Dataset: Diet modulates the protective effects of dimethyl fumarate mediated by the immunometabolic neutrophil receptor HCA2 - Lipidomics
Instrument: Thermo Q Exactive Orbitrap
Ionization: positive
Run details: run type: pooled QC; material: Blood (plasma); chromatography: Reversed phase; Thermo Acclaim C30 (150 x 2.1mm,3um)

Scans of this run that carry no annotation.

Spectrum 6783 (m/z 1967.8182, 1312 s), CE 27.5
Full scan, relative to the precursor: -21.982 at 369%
1176.4952[11%],747.6125[10%],626.6180[8%],592.4597[8%],579.6755[9%],557.9238[8%],369.3524[100%],310.6830[7%],299.6370[7%],297.1129[7%],161.1336[7%],160.3852[6%],147.1171[7%],135.1177[7%]

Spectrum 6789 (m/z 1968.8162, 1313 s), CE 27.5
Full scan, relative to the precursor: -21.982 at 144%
370.3554[7%],369.3528[100%],259.2431[5%],243.2103[4%],189.1636[5%],175.1485[6%],161.1327[12%],147.1168[9%],135.1170[6%]

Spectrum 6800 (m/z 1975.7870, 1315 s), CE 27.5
674.5958[24%],673.5917[100%],370.3561[7%],369.3527[24%],305.2459[37%]

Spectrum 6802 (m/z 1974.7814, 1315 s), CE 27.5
673.5916[100%],371.3593[19%],370.3561[53%],369.3526[53%],305.2458[36%],243.2112[5%],175.1484[5%],161.1332[10%],147.1174[11%]

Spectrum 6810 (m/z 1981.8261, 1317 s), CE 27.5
681.6420[11%],680.7452[4%],680.6356[48%],674.5948[27%],673.5910[100%],370.3559[9%],369.3526[26%],312.2903[18%],305.2787[4%],305.2462[39%],161.1326[5%]

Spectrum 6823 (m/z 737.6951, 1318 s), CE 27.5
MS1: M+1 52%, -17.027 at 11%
737.6967[100%],369.3531[36%],367.3358[25%],355.3311[23%],287.2737[20%],161.1334[35%],149.1325[47%],147.1173[34%],135.1173[39%],123.1173[36%],121.1014[29%],111.1173[28%],109.1013[30%],95.0859[63%],91.9516[67%],83.0858[32%],81.0702[57%],57.0704[24%]

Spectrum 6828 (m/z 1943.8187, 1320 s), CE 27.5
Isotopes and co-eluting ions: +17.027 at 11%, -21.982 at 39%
370.3556[14%],369.3527[100%],243.2113[6%],233.2269[4%],189.1645[4%],175.1488[6%],161.1330[11%],147.1173[11%],135.1172[7%]

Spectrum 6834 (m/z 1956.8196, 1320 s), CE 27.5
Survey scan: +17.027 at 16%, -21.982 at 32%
1079.9642[6%],681.6396[41%],680.6364[69%],675.6049[6%],674.5950[39%],673.5905[75%],383.3681[31%],370.3563[11%],369.3528[100%],312.2896[23%],306.2511[6%],305.2458[23%],287.2729[8%],243.2107[7%],175.1479[6%],161.1325[18%],147.1167[12%],135.1169[8%]

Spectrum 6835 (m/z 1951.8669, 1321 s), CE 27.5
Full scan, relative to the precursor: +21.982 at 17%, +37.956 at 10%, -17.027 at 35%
675.6019[21%],674.5953[44%],673.5915[46%],370.3567[19%],369.3526[100%],306.2495[7%],305.2458[22%],287.2743[5%],243.2115[7%],215.1797[5%],175.1482[6%],161.1330[13%],149.1326[5%],147.1172[10%],135.1173[7%]

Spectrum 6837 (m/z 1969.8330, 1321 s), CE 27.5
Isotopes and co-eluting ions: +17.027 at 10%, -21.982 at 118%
687.6107[7%],680.6429[6%],673.5889[6%],370.3543[14%],369.3982[6%],369.3526[100%],247.2424[4%],243.2112[6%],215.1805[5%],203.1799[6%],189.1645[4%],161.1324[10%],147.1170[11%]

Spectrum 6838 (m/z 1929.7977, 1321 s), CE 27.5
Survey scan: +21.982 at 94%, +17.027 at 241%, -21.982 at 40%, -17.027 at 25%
979.1058[6%],925.5864[7%],690.9495[6%],680.6368[100%],679.6349[11%],674.5912[6%],647.5785[18%],523.8535[5%],467.9641[6%],414.4775[5%],371.3618[9%],370.3548[16%],369.3538[32%],312.2896[27%],279.2302[10%],175.1471[6%],147.1169[6%],135.1169[6%]

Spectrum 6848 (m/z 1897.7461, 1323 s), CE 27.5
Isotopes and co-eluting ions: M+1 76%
688.6074[9%],648.5794[30%],647.5760[100%],370.3566[9%],369.3537[17%],280.2339[4%],279.2299[46%]

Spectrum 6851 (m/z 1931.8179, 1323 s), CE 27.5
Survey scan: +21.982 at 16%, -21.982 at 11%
682.6424[5%],681.6449[13%],680.6302[11%],383.3687[26%],370.3571[12%],369.3528[100%],287.2749[4%],259.2430[4%],243.2111[7%],215.1800[4%],203.1802[5%],189.1639[5%],175.1484[6%],161.1329[12%],149.1324[7%],147.1168[11%],135.1166[9%]

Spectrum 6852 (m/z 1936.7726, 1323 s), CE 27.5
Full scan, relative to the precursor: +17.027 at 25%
1424.8196[10%],1282.2814[10%],688.6087[28%],687.6082[90%],674.5978[30%],673.5906[100%],661.5890[23%],647.5770[33%],447.7151[10%],447.4528[8%],418.1915[7%],370.3546[14%],369.3540[14%],306.2483[7%],305.2459[61%],279.2296[17%],279.0242[7%],161.1319[7%]

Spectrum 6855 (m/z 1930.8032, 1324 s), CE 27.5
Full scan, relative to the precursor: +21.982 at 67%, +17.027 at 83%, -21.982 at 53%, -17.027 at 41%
1345.2004[12%],1173.1749[11%],1007.3025[10%],681.6465[21%],680.6344[100%],647.5792[23%],481.2995[9%],386.2966[8%],370.3557[10%],369.3527[28%],312.2898[28%],279.2321[10%],222.3977[7%],193.9803[6%],172.2773[8%],171.3156[7%],135.1610[6%]

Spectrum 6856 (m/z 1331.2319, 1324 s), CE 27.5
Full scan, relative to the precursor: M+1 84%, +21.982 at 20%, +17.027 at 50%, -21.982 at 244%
680.6283[100%],673.5885[68%],632.0546[29%],369.3531[56%],312.2894[85%],305.2459[43%],91.9500[82%]

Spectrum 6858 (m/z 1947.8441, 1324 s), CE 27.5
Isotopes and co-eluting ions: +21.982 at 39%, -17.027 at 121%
1716.3903[7%],1529.4851[6%],673.5912[7%],671.5779[18%],397.3860[16%],384.3763[8%],383.3683[17%],371.3651[16%],370.3556[51%],369.3527[100%],243.2122[11%],215.1799[8%],189.1649[6%],175.1493[9%],161.1332[17%],149.1330[7%],147.1171[16%],135.1171[14%]

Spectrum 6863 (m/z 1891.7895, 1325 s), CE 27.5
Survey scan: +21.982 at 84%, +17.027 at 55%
625.2974[5%],610.3968[5%],417.9468[4%],370.3552[21%],369.3527[100%],257.2276[5%],243.2120[9%],233.2266[8%],224.8265[4%],203.1806[4%],175.1486[6%],161.1325[13%],147.1166[14%],135.1167[6%],133.0997[4%]

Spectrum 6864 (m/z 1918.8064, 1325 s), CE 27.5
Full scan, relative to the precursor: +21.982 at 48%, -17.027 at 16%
1510.6517[5%],370.3569[16%],369.3523[100%],257.2271[5%],247.2419[5%],229.1961[4%],189.1640[4%],165.1637[4%],161.1327[12%],149.1326[6%],147.1169[8%],135.1165[7%]

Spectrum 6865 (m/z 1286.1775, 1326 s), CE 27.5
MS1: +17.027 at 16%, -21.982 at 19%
661.5906[100%],647.5726[83%],369.3525[24%],293.2453[23%],279.2305[76%],259.8966[15%],106.0273[13%],91.9550[33%],91.9488[62%]

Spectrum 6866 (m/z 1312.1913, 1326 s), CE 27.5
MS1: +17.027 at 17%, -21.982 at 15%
687.6083[59%],673.5888[100%],602.7021[12%],534.8608[10%],369.3518[16%],305.2463[67%],260.0742[10%],245.7357[9%],182.9797[8%],175.1795[10%],161.1320[10%],91.9552[34%],91.9486[53%]

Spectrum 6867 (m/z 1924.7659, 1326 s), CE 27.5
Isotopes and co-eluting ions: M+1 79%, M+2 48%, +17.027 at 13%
1806.2473[11%],1215.1060[14%],675.6055[32%],674.5934[47%],673.5935[100%],661.5940[14%],648.5773[12%],647.5757[37%],561.3492[10%],427.4180[9%],370.3524[10%],369.3536[38%],305.2466[53%],279.2315[21%],244.1028[7%],147.1163[7%]

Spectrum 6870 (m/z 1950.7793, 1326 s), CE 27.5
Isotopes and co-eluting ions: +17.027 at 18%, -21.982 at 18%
826.2826[15%],712.4939[11%],675.6116[20%],674.5928[54%],673.5912[100%],647.5801[14%],371.3629[11%],369.3520[49%],305.2462[44%],297.8401[11%],171.7328[7%],163.2670[8%],140.4215[6%]

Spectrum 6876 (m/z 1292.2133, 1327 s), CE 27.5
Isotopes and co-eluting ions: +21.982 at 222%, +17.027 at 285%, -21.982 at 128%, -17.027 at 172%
951.4484[30%],907.8028[29%],779.6968[33%],430.6578[30%],378.8315[29%],370.3538[39%],369.3530[100%],359.6682[31%],161.1336[39%],147.1171[34%],135.1170[42%],91.9545[50%],91.9485[68%]

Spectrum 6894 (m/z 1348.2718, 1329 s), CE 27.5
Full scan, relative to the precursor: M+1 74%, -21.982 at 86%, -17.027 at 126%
1000.7618[62%],746.4449[56%],722.1540[57%],695.5782[100%],542.5281[55%],461.3035[55%],370.3515[52%],369.3525[84%],338.9241[50%],327.2301[66%],276.7305[46%],139.9423[54%]

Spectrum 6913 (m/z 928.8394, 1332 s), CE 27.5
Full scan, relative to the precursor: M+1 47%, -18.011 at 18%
928.8455[81%],413.6537[48%],308.7547[40%],284.2590[48%],130.1113[41%],91.9497[100%],71.0860[51%],67.0544[38%]

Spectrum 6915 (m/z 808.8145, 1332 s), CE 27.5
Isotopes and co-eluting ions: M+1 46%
623.4771[39%],512.1241[33%],184.0742[34%],97.1020[49%],94.9328[34%],91.9548[60%],91.9487[100%],85.1017[32%],83.0862[34%],71.0858[35%],71.0538[32%],57.0704[48%]

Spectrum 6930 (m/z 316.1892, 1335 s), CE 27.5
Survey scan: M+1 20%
316.1894[100%],256.2645[8%],160.1551[5%],91.9516[8%],85.8822[4%],61.0794[4%]

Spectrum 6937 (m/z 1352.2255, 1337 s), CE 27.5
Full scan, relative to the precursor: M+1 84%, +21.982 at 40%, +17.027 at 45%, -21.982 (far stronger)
613.2184[69%],370.3544[70%],369.3497[100%],344.3499[52%]

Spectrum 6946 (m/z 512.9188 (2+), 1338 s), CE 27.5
981.4818[47%],600.8134[39%],240.9711[36%],217.2665[36%],188.7430[36%],162.9005[33%],133.0866[35%],125.0828[34%],100.8375[31%],91.9522[100%],84.5557[38%],81.9411[29%],74.0616[29%]

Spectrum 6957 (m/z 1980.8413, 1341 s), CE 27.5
716.6329[7%],676.6115[21%],675.6078[100%],673.5919[4%],369.3528[14%],307.2616[39%]

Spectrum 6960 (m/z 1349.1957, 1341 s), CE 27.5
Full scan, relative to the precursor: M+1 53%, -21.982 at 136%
696.5750[100%],695.5687[87%],369.3516[97%],327.2295[55%],307.3585[15%],208.9916[13%],192.9142[14%],190.0586[14%],161.1324[19%],147.1164[19%],109.1015[14%]

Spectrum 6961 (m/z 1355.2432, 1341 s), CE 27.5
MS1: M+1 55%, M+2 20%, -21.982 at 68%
787.6910[75%],701.6290[100%],700.7560[72%],692.1989[74%],587.5598[84%],127.1105[62%]

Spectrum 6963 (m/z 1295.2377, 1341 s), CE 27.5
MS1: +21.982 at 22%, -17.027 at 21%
1088.3770[22%],1008.4600[20%],535.4630[19%],369.3528[91%],341.6922[16%],210.7829[18%],203.0696[19%],195.9410[18%],189.1666[17%],140.0759[21%],135.1173[26%],95.9544[16%],91.9532[100%]

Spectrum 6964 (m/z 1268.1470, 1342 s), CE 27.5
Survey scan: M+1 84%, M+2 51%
1268.1368[59%],1066.2312[32%],505.1583[30%],91.9538[100%],91.9477[48%]

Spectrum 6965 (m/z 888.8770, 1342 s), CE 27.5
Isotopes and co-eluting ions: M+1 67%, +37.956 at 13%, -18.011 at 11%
589.5894[44%],533.9970[48%],156.8168[42%],140.0591[35%],111.1178[45%],97.1021[100%],96.0947[34%],91.9544[68%],91.9485[75%],83.0856[44%]

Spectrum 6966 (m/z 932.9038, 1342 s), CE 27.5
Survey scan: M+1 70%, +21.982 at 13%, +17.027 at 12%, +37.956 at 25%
779.7106[47%],222.9491[38%],97.1015[49%],91.9533[100%],85.1009[39%],81.0700[32%],71.0857[52%],69.0701[38%]

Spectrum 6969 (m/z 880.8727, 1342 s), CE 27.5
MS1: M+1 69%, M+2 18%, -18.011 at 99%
527.0905[34%],313.9766[26%],214.2683[29%],91.9534[100%],71.0857[30%]

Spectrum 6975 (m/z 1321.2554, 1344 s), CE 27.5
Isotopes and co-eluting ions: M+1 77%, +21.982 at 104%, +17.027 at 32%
1117.1329[10%],689.5940[10%],545.1750[13%],461.0293[10%],370.3566[15%],369.3522[100%],161.1335[21%],147.1168[24%],101.8667[10%],91.9558[16%],91.9497[40%]

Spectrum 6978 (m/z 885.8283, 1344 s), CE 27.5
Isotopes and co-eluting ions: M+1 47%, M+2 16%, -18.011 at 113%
871.6415[26%],786.1143[29%],650.8801[27%],502.7766[24%],266.0933[29%],93.0368[33%],91.9526[100%],64.0748[19%]

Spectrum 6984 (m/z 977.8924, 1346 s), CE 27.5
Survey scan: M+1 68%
977.8907[100%],889.4820[7%],738.0394[8%],732.7059[8%],652.0644[8%],578.5177[8%],568.7952[8%],413.1131[8%],97.1014[13%],95.0859[13%],91.9550[8%],91.9498[23%],85.1015[7%],83.0858[15%],81.0700[9%],71.0860[13%],70.9510[7%]

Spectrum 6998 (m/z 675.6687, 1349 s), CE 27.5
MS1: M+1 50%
562.1710[30%],459.6806[31%],335.1769[30%],164.9473[29%],91.9507[56%],85.1016[35%],83.0860[31%],71.0860[75%],57.0703[100%]

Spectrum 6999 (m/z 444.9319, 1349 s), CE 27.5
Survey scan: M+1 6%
259.7491[38%],158.9653[45%],113.9207[34%],91.9505[100%],90.9768[45%],63.8878[27%]

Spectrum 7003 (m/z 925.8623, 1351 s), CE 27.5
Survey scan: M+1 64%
925.8596[100%],552.8820[3%],450.3484[3%],148.9883[3%],124.9953[3%],102.8732[6%],91.9542[7%],91.9482[5%],85.1017[4%],77.8942[3%]

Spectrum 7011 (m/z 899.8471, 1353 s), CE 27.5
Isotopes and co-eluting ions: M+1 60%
899.8464[100%],516.5020[4%],321.1294[5%],274.1323[4%],99.9824[6%],91.9531[4%],85.1012[4%],71.0860[6%],66.9913[4%]

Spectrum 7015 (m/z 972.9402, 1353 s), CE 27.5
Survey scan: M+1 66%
722.8545[38%],309.0574[33%],210.0003[35%],96.8664[30%],91.9545[100%],91.9482[75%],85.1013[66%],75.0608[29%],71.0859[74%],69.0829[31%]

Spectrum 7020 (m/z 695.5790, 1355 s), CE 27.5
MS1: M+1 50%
695.5765[44%],433.1986[17%],327.2301[100%],91.9510[71%]

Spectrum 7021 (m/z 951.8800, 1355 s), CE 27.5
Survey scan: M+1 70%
951.8738[100%],948.1696[11%],801.9657[10%],432.9846[10%],399.3944[9%],226.9511[10%],91.9521[15%]

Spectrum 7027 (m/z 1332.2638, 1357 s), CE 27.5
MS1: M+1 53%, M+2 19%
1031.3124[40%],700.7455[35%],149.1326[46%],123.1177[32%],121.1016[53%],113.1550[26%],109.1017[79%],109.0678[30%],107.0858[60%],95.0858[100%]

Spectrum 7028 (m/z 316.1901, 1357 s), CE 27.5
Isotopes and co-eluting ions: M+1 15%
316.1893[100%],260.1276[3%],250.2171[3%],149.8456[3%],100.8799[3%],98.0726[2%],91.9492[4%],80.1104[3%],79.0052[2%]

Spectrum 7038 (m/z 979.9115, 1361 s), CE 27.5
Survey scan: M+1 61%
979.9029[100%],899.0300[13%],415.9443[10%],309.3476[12%],193.0884[10%],139.8843[10%],109.1011[10%],100.0362[9%],95.0856[9%],91.9529[46%]

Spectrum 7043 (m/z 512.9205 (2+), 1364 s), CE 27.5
571.1517[48%],346.2806[46%],300.4002[45%],191.5581[44%],171.1093[40%],164.0091[40%],157.4522[38%],124.2980[48%],120.3553[40%],116.5170[47%],116.2485[40%],91.9533[100%],91.9483[51%],88.8810[39%]

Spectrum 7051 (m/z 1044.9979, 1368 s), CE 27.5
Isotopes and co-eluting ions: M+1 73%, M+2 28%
827.7785[35%],773.7433[37%],771.7119[31%],745.7045[100%],685.5583[27%],577.5202[36%],549.4854[40%],521.4553[69%],424.3658[28%],391.7991[26%],109.1016[48%],97.1014[32%],95.0860[59%],91.9525[91%],91.9473[31%],83.0859[58%],81.0704[42%],79.0249[27%]

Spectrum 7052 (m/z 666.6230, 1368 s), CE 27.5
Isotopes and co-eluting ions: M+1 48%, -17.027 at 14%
339.5975[54%],149.3111[46%],91.9491[100%],87.1369[45%],85.2357[48%],68.2439[41%],60.8574[51%],51.8271[41%]

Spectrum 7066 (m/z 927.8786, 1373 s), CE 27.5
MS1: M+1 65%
927.8744[100%],675.9330[16%],567.2962[18%],559.4720[32%],222.8201[15%],192.0191[15%],141.8649[17%],91.9513[49%],90.9766[15%],77.8833[15%],71.0859[13%]

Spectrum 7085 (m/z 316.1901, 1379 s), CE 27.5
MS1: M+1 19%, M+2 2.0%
316.1893[100%],162.3403[3%],128.0191[4%],123.0152[4%],121.4607[3%],101.4577[3%],86.7264[4%],86.2534[4%],75.6969[3%],72.3815[3%]

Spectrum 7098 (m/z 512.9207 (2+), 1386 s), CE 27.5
384.5432[36%],366.6255[39%],226.9521[39%],165.4687[35%],91.9509[100%]

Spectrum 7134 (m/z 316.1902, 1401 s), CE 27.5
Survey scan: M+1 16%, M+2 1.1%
316.1895[100%],260.1266[5%],256.2637[5%],243.8851[3%],182.8797[3%],153.0361[3%],91.9525[3%]

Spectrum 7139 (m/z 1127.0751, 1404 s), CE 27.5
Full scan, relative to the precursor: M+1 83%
827.7800[100%],603.5344[87%],396.7382[34%],199.9823[36%],174.8253[38%],109.1014[34%],91.9529[46%],83.0858[52%]

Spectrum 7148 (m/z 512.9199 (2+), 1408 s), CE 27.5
844.0690[52%],751.6460[53%],649.4695[45%],551.3818[51%],209.2874[43%],91.9536[100%],81.1372[34%],79.8490[47%],76.0745[42%]

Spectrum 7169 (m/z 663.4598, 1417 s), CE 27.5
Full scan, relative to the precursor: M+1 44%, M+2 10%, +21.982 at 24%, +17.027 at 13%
648.0473[11%],642.3717[11%],619.9972[12%],597.4138[11%],551.3287[38%],495.2657[100%],439.2049[29%],315.6871[10%],270.9196[10%],211.9434[11%],129.1572[10%],104.9622[9%],91.9535[28%],73.9890[10%]

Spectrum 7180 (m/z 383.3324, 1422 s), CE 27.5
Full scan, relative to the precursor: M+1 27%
383.3317[100%],256.2153[3%],247.2423[3%],91.9513[5%],81.0701[9%],56.0619[2%]

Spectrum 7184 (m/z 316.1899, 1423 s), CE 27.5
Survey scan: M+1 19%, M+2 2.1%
316.1895[100%],309.3127[4%],256.2631[6%],172.8578[3%],163.9327[3%],91.9511[5%]

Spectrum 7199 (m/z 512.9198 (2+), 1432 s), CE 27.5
155.6062[45%],108.1646[40%],91.9509[100%],80.5231[39%]

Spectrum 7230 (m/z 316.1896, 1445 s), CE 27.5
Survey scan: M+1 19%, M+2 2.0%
316.1894[100%],283.1513[4%],266.9867[4%],256.2647[3%],240.1821[4%],91.9516[6%]

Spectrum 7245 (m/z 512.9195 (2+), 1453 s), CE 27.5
1001.5426[49%],511.1039[44%],436.6780[46%],172.9801[38%],129.9019[36%],114.5960[39%],109.5096[37%],91.9493[100%],71.7859[33%]

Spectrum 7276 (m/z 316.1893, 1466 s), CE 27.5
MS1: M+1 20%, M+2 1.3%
316.1893[100%],260.1267[6%],256.2653[5%],168.9512[3%],140.8355[3%],91.9517[5%],70.8877[3%],57.9009[3%]

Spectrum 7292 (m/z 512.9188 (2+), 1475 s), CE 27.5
328.2955[40%],266.4366[33%],240.9666[43%],99.1391[34%],94.9845[36%],91.9521[100%],85.1629[34%],84.8157[30%],75.2306[37%]

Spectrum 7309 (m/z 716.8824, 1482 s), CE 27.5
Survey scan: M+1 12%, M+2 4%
463.1669[37%],411.9414[39%],292.8795[34%],240.9678[83%],226.9531[84%],197.8026[42%],91.9522[100%],74.0126[33%]

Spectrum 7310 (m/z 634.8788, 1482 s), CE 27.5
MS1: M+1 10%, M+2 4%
336.9041[42%],226.9527[69%],160.2219[42%],98.8234[34%],91.9506[100%],88.1965[32%],64.2414[31%],63.6462[31%],51.6378[27%],51.4311[27%],50.4048[29%]

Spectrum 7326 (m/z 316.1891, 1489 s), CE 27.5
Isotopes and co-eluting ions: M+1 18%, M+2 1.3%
316.1893[100%],260.1270[4%],165.0122[3%],111.9958[2%],106.9237[2%],91.9495[7%]

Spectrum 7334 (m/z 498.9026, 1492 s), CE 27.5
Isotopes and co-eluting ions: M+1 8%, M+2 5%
287.7428[43%],271.3332[44%],231.2310[41%],91.9532[100%]

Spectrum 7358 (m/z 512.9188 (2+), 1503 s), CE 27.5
1020.7785[71%],1003.8282[81%],725.3924[86%],440.7393[80%],226.9521[100%],184.7967[68%],132.7858[65%],113.9934[62%],110.3603[63%],91.9507[90%],90.6090[72%],72.3453[60%]

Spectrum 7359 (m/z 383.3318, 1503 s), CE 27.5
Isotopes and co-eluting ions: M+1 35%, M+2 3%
383.3318[100%],303.7857[3%],109.1022[3%],91.9499[5%],81.0701[11%],60.0291[3%]
